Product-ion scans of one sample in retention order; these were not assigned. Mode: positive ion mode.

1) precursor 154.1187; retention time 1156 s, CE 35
57.0170 2
59.9801 2
68.9605 4
71.0564 23
87.0069 2
90.0122 4
91.8719 10
94.1066 9
109.9459 100
110.9586 13
113.1075 63
113.9511 14
126.0201 26
127.0842 3
131.0545 3
133.1333 57
134.1482 13
137.1771 6
141.1833 3
142.1016 21
145.0693 19
149.9138 2

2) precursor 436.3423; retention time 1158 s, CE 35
390.3733 14
391.1054 100
417.3566 1
418.4849 1

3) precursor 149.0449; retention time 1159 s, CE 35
121.1142 4
131.0545 3
133.0051 100

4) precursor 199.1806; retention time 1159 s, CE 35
71.9695 3
99.9987 21
121.0368 1
127.0157 3
139.1784 2
143.1279 2
152.9473 2
155.0962 1
158.0103 100
163.1701 3
171.1489 3
181.0850 24
184.0008 2
187.1310 1
189.0282 1

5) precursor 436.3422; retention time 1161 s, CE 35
260.1356 1
278.8547 2
355.0010 2
372.1664 1
390.9519 100

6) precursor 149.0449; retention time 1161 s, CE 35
93.0937 2
107.0736 2
131.1434 4
133.0409 100
137.1115 1
140.1108 1

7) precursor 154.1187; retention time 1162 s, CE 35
69.0512 4
71.0440 17
83.0506 4
92.0707 6
93.0995 9
94.1057 1
94.9822 7
109.9135 100
111.0001 3
112.0310 24
113.0651 65
123.1231 7
126.0194 8
130.9211 1
134.9758 12
136.0057 26
137.1367 2
142.1515 21
143.0381 16
145.0463 10
151.8697 7

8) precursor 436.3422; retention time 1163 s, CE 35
149.0766 2
260.2690 1
279.0928 2
390.9503 100
417.9691 1

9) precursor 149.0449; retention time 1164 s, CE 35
107.1114 1
121.1030 3
128.6614 1
133.0380 100

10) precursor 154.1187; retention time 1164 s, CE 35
69.0437 12
80.9739 12
85.9911 6
91.0207 32
92.0271 11
94.0639 9
94.9395 17
97.9908 4
109.0388 11
110.0186 100
112.0140 8
113.1078 76
113.9993 18
126.0602 38
127.9698 4
131.0405 2
136.0894 43
137.1159 6
138.0698 3
139.0494 2
143.1745 15
145.1091 13

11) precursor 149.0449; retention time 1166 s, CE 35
93.0837 2
107.0956 1
121.0243 2
131.1177 1
132.9895 100

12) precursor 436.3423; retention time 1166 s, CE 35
260.1712 3
390.3576 14
391.0467 100
391.7209 2
395.1279 1
400.0018 2
421.2617 1

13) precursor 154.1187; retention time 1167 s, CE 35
68.8924 2
92.1191 5
93.0500 6
95.0697 9
95.9819 9
101.0005 2
112.0511 41
112.9641 100
114.0317 15
124.9332 3
126.1290 6
126.9790 3
127.9567 3
134.1046 8
136.0546 32
136.9493 4
138.0215 2
141.9453 26
145.1012 6
146.1680 2
151.8700 3

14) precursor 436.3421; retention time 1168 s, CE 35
279.0833 1
354.9875 1
390.1759 6
390.9966 100
400.3502 1
417.8468 2
427.3055 2

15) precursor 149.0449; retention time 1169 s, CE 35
107.0603 2
121.0491 4
131.0743 2
133.0107 100

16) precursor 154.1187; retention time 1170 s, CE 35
57.0210 2
57.8890 3
68.9142 2
71.0170 22
81.8902 5
91.8971 9
92.9916 3
97.1362 1
98.0877 10
108.1486 3
109.9631 78
111.0909 12
113.1327 100
113.9787 9
124.8784 5
126.1201 33
128.0938 3
131.0415 2
133.0544 37
133.9386 6
137.0948 17
144.8812 21

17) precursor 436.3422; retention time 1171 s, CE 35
355.0327 1
390.2253 10
390.9852 100
396.0211 1
413.8946 1
417.8907 2
427.3430 1

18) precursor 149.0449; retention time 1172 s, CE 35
107.1398 2
121.0647 5
133.0664 100

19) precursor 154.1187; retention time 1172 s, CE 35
56.9690 17
68.9800 7
71.0666 32
71.9249 10
84.0496 4
91.0076 18
92.0642 8
94.0228 3
95.0667 13
98.0206 17
99.9682 9
110.0413 95
110.9951 16
113.0342 100
114.0700 15
125.0352 15
126.0557 23
127.8290 2
137.1202 23
142.9224 5
148.9319 4

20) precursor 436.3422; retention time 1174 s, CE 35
390.3340 8
391.1264 100
401.0360 1
418.1417 3

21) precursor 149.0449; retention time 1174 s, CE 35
107.1356 3
131.1633 1
132.9754 100
137.0833 1

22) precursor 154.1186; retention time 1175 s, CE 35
55.0585 3
68.9333 7
84.0872 5
90.9939 20
92.0164 13
92.9487 9
95.0929 4
95.9963 3
97.0281 8
108.0066 1
109.8698 100
113.0545 84
114.0395 12
118.9236 3
125.0710 5
126.0314 18
127.8310 2
133.0802 24
136.1563 49
137.1251 10
149.0391 3

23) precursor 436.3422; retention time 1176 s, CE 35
149.1200 2
355.2502 2
389.8337 4
391.0018 100
392.0140 8
418.1416 1
419.0851 1

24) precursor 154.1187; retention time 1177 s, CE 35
53.9784 2
57.0093 9
71.0558 16
72.0148 5
87.0145 2
91.9991 5
94.0264 2
94.9615 4
96.1182 12
97.1251 3
98.0112 2
109.9541 100
112.0493 28
113.0543 93
114.0326 13
124.9736 1
126.0100 28
130.9088 1
134.0704 18
136.0958 22
136.9662 2
142.8329 4

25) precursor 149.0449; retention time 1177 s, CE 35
93.0857 1
107.0974 2
121.1320 5
131.0450 2
132.9892 100

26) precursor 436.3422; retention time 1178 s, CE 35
149.0842 1
260.2244 1
279.0162 1
390.9886 100
391.9975 8
394.8087 1
416.9658 1
419.0304 1

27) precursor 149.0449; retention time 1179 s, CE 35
93.1035 2
104.9734 1
107.0965 2
121.0840 5
131.1036 2
132.0668 2
133.0255 100

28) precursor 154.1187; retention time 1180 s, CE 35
84.0186 1
91.9544 3
93.0381 1
97.0827 2
98.1003 2
99.0008 2
109.9022 60
111.1378 9
112.0718 21
113.0453 100
114.0240 7
115.9984 1
126.0274 35
132.1051 2
134.0196 13
141.8164 6
142.9565 3
145.1469 22

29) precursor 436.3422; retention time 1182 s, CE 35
149.0782 2
355.1010 1
390.9281 100

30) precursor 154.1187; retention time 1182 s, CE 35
68.8780 16
70.0800 8
80.0292 2
86.0597 2
89.8995 2
91.9162 10
93.9632 3
109.8662 100
111.1180 4
113.0990 86
114.1229 23
125.9905 31
130.9668 2
136.1017 28
136.9886 7
140.1792 2

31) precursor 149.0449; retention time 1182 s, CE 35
93.1274 1
107.1475 3
121.1385 4
128.1428 1
131.0087 4
133.0233 100
140.0959 1

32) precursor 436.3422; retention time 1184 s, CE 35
260.2520 2
390.3495 20
391.0111 100
392.0818 6
417.2008 2
418.3025 2
419.3850 1

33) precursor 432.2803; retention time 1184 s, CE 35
415.3207 100

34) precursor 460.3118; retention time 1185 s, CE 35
133.1466 2
177.1245 2
220.9903 1
264.9905 2
309.0668 2
327.2325 2
371.2274 1
397.0611 2
415.3466 100

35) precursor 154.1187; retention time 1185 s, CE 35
60.0660 7
68.0797 1
68.9714 6
70.9455 16
86.0368 2
93.1098 9
94.0961 2
94.9267 2
96.0566 11
108.1242 11
109.9586 98
110.9471 5
112.0582 29
113.0508 100
114.0227 12
126.1644 15
126.9520 2
130.9115 11
132.9398 12
136.0547 21
145.0433 16
152.0630 7

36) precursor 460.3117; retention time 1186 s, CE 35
133.1575 1
177.0161 2
220.9649 2
265.1437 1
309.1738 2
327.2138 1
371.2696 1
397.0901 1
415.2230 100
416.2865 21
440.9098 1
441.9077 2

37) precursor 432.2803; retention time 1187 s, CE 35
415.2024 100

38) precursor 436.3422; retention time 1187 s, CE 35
149.0847 1
390.9808 100
418.2555 1

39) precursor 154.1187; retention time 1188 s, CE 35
71.0637 8
72.0575 2
90.8737 12
91.8606 5
92.9919 3
94.9326 10
98.1008 5
110.0300 100
111.1145 6
113.1073 77
113.9402 10
118.0943 2
124.9980 5
126.0155 22
126.9717 4
129.0533 2
130.9327 5
136.1113 49
141.9420 40

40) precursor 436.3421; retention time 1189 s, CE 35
149.1716 1
260.1588 2
278.8626 1
372.7808 2
390.4704 18
391.1385 100
418.7288 1

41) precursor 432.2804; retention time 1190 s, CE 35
413.9923 2
415.3160 100

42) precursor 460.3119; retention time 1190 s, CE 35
133.1280 2
177.1418 3
221.1866 2
265.2489 1
309.0692 2
327.2045 3
371.3316 2
397.1846 3
415.2982 100
418.7368 2
436.2697 2
439.7099 1
442.0368 3

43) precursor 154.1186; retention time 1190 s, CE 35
68.9805 8
93.1177 13
94.1288 4
95.0091 2
96.0873 3
98.1259 6
110.0415 86
113.0405 100
113.9402 25
117.9924 4
122.1553 1
126.0471 20
136.1185 56
137.0066 6
149.0075 2

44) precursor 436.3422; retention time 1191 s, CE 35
148.9964 1
260.7526 1
279.0108 1
371.9333 1
390.3889 21
391.0633 100
392.0815 9
394.2367 2
417.1065 2

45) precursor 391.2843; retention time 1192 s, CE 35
149.1094 100
167.0268 22
259.2523 4
279.0880 36
328.0214 1
348.0292 1
350.1670 2
373.2828 1

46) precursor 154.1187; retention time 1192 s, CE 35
65.9036 4
71.1032 22
82.0954 2
89.9768 5
90.9802 26
94.0530 3
96.0361 10
97.0591 5
109.9035 100
111.0391 16
112.1398 24
113.0191 82
113.9732 12
124.0092 5
125.1406 16
126.0045 21
128.0249 3
131.1068 11
136.1812 29
137.1475 9
137.8291 3
145.8607 12

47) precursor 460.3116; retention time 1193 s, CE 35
133.1169 3
177.1258 2
265.2697 2
308.7655 2
397.0160 1
414.1927 2
415.2670 100
418.6685 1
441.7625 2
442.7961 3

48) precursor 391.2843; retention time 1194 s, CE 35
149.0025 100
150.1250 5
167.1324 25
256.0419 1
260.0767 8
260.8123 10
278.9668 38
280.0836 3
309.2076 1
327.0872 1
329.1136 2
345.9642 2
347.0312 1
350.0355 3
350.9164 3
373.3443 2
374.2745 1

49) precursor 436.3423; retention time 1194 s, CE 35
149.1821 1
355.1317 2
372.8611 1
391.1239 100
395.4600 1
417.9596 1

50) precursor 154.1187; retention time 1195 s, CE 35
68.9810 3
71.0605 9
82.9475 6
91.0279 22
92.9893 3
95.0012 5
98.1088 7
107.1148 4
108.0725 3
108.9343 18
110.0151 88
111.0846 5
113.0679 100
114.0047 8
121.9851 5
124.0747 4
128.0655 5
134.1620 21
136.1349 39
136.9967 15
138.9431 3
141.8423 26

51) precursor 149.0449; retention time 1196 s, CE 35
121.0393 6
131.1632 2
133.0401 100

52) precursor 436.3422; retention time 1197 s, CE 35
390.1328 11
391.0107 100
394.8206 2
418.5006 1

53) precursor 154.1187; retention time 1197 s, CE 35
56.9351 7
69.0182 9
82.9526 2
84.0637 6
91.0649 7
91.9483 7
93.0058 3
100.9550 4
102.9973 4
108.0744 3
109.0127 15
110.0216 100
111.1222 9
113.1362 78
114.0161 11
116.0064 2
126.1116 36
127.0956 5
131.1551 1
136.1340 43
137.1795 19
140.1254 2

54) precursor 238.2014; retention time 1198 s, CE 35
147.1474 1
175.0536 4
177.1934 1
193.0627 100
194.9982 2
196.2233 3
197.0767 10
202.1151 1
217.0535 2
220.1387 8
221.2608 6
222.0763 9
223.0601 5

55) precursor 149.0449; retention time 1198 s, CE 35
107.1475 3
121.1311 5
132.9944 100

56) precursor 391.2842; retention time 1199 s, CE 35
149.0658 100
150.0703 5
166.9348 20
167.9678 1
278.9207 38
280.0298 4
309.1935 2
326.8774 2
329.2070 1
343.8657 1
345.0735 1
345.8738 2
347.0320 2
348.9393 2
349.9098 4
350.9095 2
371.6612 1
372.4100 2
373.3668 1
377.3583 1

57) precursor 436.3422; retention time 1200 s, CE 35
148.9730 1
278.9409 2
372.8991 1
390.4466 24
391.0613 100
399.9922 1
417.9871 2

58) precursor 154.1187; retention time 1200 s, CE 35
56.9903 5
66.9564 3
69.0096 20
72.0390 3
90.9722 25
92.0309 12
93.9433 2
98.1072 2
109.9494 100
111.1414 10
111.9690 22
113.0546 92
113.9960 11
125.0998 7
126.0147 58
127.1222 4
132.9886 8
136.0694 32
136.9653 8
137.8446 3
139.9793 3
145.0130 8

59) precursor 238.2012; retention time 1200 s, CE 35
108.0611 1
117.0816 1
140.1611 1
166.2043 2
174.0739 2
175.2229 8
178.1149 2
179.8827 3
183.2032 1
193.1824 100
196.0218 3
196.9655 10
210.0474 1
217.8393 5
220.1224 10
222.0814 13
222.9794 5

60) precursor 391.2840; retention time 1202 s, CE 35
149.0406 100
150.1321 3
166.9705 19
259.7721 5
278.9067 37
279.9790 3
326.8208 1
345.1342 1
346.2407 2
347.1832 3
348.1829 1
349.9534 2
350.8844 2
353.8648 2
354.9525 2
372.0909 2
373.1855 3
377.0375 1
378.9046 1

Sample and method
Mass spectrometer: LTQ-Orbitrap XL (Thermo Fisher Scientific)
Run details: blank injection
Title: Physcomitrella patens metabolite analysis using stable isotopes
